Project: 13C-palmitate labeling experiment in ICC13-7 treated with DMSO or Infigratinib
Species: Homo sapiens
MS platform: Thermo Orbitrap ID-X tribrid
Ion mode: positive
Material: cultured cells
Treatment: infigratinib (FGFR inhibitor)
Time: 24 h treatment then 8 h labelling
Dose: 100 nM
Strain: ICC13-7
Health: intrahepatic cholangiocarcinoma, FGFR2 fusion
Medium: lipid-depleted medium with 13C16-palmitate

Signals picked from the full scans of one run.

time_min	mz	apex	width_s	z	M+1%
8.53	259.115	2.5e2	37	-	-
8.61	384.078	1.4e2	28	-	-
8.76	386.172	1.6e2	23	-	-
8.76	353.108	1.5e2	46	-	-
8.84	202.078	5.2e2	60	-	-
8.92	301.141	1.8e2	32	-	-
8.99	352.147	5.1e2	84	1	27
8.99	370.115	1.8e2	37	-	-
8.99	396.176	1.6e2	70	-	-
8.99	398.115	9.6e1	28	-	-
8.99	344.143	9.5e1	23	-	-
9.07	279.159	3.3e2	18	-	-
9.07	384.176	3.0e2	23	-	-
9.07	360.098	2.7e2	28	-	-
9.07	233.084	2.3e2	37	-	-
9.07	390.163	1.7e2	51	-	-
9.07	389.127	9.9e1	41	-	-
9.15	353.144	3.8e2	32	-	-
9.15	396.119	2.4e2	46	-	-
9.22	367.142	1.2e2	70	-	-
9.30	362.166	3.2e2	23	-	-
9.30	390.139	1.6e2	23	-	-
9.30	390.124	1.5e2	32	-	-
9.37	250.109	5.1e2	23	-	-
9.45	393.156	1.9e2	23	-	-
9.53	205.097	4.5e2	19	-	-
9.53	218.128	3.0e2	19	-	-
9.53	379.178	2.7e2	28	-	-
9.53	383.179	7.9e1	18	-	-
9.60	390.123	1.6e2	34	-	-
9.69	397.146	5.4e2	34	-	-
9.69	333.136	3.7e2	52	-	-
9.77	397.189	2.9e2	75	-	-
9.77	384.131	1.7e2	38	-	-
9.77	372.112	1.2e2	43	-	-
9.77	383.179	1.0e2	52	-	-
9.93	205.104	2.4e2	37	-	-
9.93	240.104	1.2e2	19	-	-
10.09	399.124	2.8e2	84	-	-
10.09	395.160	2.5e2	37	-	-
10.09	353.126	2.0e2	23	-	-
10.09	349.131	1.8e2	135	-	-
10.09	379.669	1.6e2	32	-	-
10.09	365.126	1.5e2	29	-	-
10.16	391.159	5.1e2	51	-	-
10.16	361.094	2.9e2	32	-	-
10.16	397.151	1.4e2	52	-	-
10.24	351.128	2.7e2	23	-	-
10.32	329.168	1.5e2	28	-	-
10.39	385.169	5.1e2	55	-	-
10.39	250.109	2.4e2	19	-	-
10.47	379.169	4.9e2	41	-	-
10.47	362.166	2.6e2	37	-	-
10.47	341.168	8.5e1	37	-	-
10.55	337.153	2.0e2	32	-	-
10.55	391.169	1.3e2	65	-	-
10.55	290.134	1.0e2	37	-	-
10.63	289.140	2.7e2	41	-	-
10.70	235.061	3.4e2	28	-	-
10.70	229.104	2.6e2	32	-	-
10.78	205.104	4.5e2	27	-	-
10.78	367.169	3.0e2	37	-	-
10.78	230.105	8.6e1	18	-	-
10.85	382.170	3.8e2	14	-	-
10.85	331.153	1.9e2	48	-	-
10.93	224.113	2.8e2	19	-	-
11.01	365.107	4.9e2	19	-	-
11.01	347.096	4.2e2	19	-	-
11.17	393.120	1.9e2	29	-	-
11.17	343.153	1.1e2	70	-	-
11.25	388.117	2.7e2	44	-	-
11.25	397.188	2.0e2	52	-	-
11.25	376.147	2.0e2	24	-	-
11.25	370.116	1.6e2	49	-	-
11.33	366.166	2.2e2	30	-	-
11.33	391.159	2.1e2	29	-	-
11.41	371.154	2.9e2	54	-	-
11.41	396.157	1.9e2	25	-	-
11.41	259.075	1.5e2	30	-	-
11.41	379.178	1.4e2	25	-	-
11.49	384.150	5.3e2	25	-	-
11.49	290.002	2.3e2	59	-	-
11.49	348.997	1.4e2	25	-	-
11.58	291.999	4.4e2	25	-	-
11.58	347.000	4.3e2	30	-	-
11.58	293.996	2.3e2	44	-	-
11.58	397.189	1.2e2	20	-	-
11.66	341.009	2.9e2	49	-	-
11.66	358.979	1.0e2	45	-	-
11.75	313.546	2.0e2	25	-	-
11.75	337.050	1.4e2	44	-	-
11.75	343.041	1.4e2	34	-	-
11.83	311.549	2.7e2	24	-	-
11.91	398.941	5.6e2	24	-	-
11.91	391.053	3.5e2	24	-	-
11.91	392.950	3.3e2	19	-	-
11.91	339.047	2.6e2	39	-	-
11.91	339.947	2.5e2	34	-	-
11.91	289.041	2.4e2	24	-	-
11.91	312.547	1.6e2	39	-	-
11.99	341.944	4.2e2	44	-	-
11.99	393.051	3.5e2	29	-	-
11.99	343.941	3.4e2	39	-	-
11.99	341.044	1.9e2	39	-	-
12.14	366.163	1.5e2	18	-	-
12.22	333.136	3.8e2	37	-	-
12.22	379.178	2.4e2	28	-	-
12.22	392.124	2.0e2	28	-	-
12.22	388.124	1.5e2	32	-	-
12.37	379.105	2.2e2	19	-	-
12.37	385.126	2.0e2	28	-	-
12.37	361.094	1.9e2	14	-	-
12.45	376.147	5.3e2	33	-	-
12.45	393.120	5.1e2	19	-	-
12.45	395.160	3.9e2	28	-	-
12.45	395.109	8.0e1	19	-	-
12.53	396.154	3.1e2	28	-	-
12.69	370.052	4.2e2	18	-	-
12.91	242.060	4.0e2	23	-	-
12.99	398.109	2.8e2	18	-	-
13.14	335.098	9.4e1	37	-	-
13.22	370.116	1.3e2	37	-	-
13.29	206.055	3.2e2	28	-	-
13.29	378.147	2.5e2	28	-	-
13.29	393.136	2.4e2	23	-	-
13.29	387.010	2.0e2	28	-	-
13.29	388.171	1.6e2	37	-	-
13.53	384.175	1.1e2	82	-	-
13.60	390.123	9.2e1	42	-	-
13.68	216.014	1.6e2	44	-	-
13.76	324.006	2.0e2	24	-	-
13.84	379.123	4.2e2	15	-	-
13.84	237.996	1.6e2	29	-	-
13.92	374.052	1.5e2	19	-	-
13.92	393.994	1.4e2	44	-	-
13.92	337.999	1.1e2	44	-	-
13.92	365.107	1.1e2	19	-	-
14.00	352.150	4.2e2	61	-	-
14.09	384.132	1.5e2	25	-	-
14.17	388.006	3.8e2	35	-	-
14.17	391.165	2.3e2	40	-	-
14.17	387.174	1.4e2	50	-	-
14.17	337.993	1.1e2	40	-	-
14.25	389.127	1.3e2	45	-	-
14.25	367.159	8.3e1	44	-	-
14.43	379.147	2.4e2	40	-	-
14.43	361.094	1.4e2	45	-	-
14.43	202.080	8.6e1	30	-	-
14.59	398.043	1.0e2	25	-	-
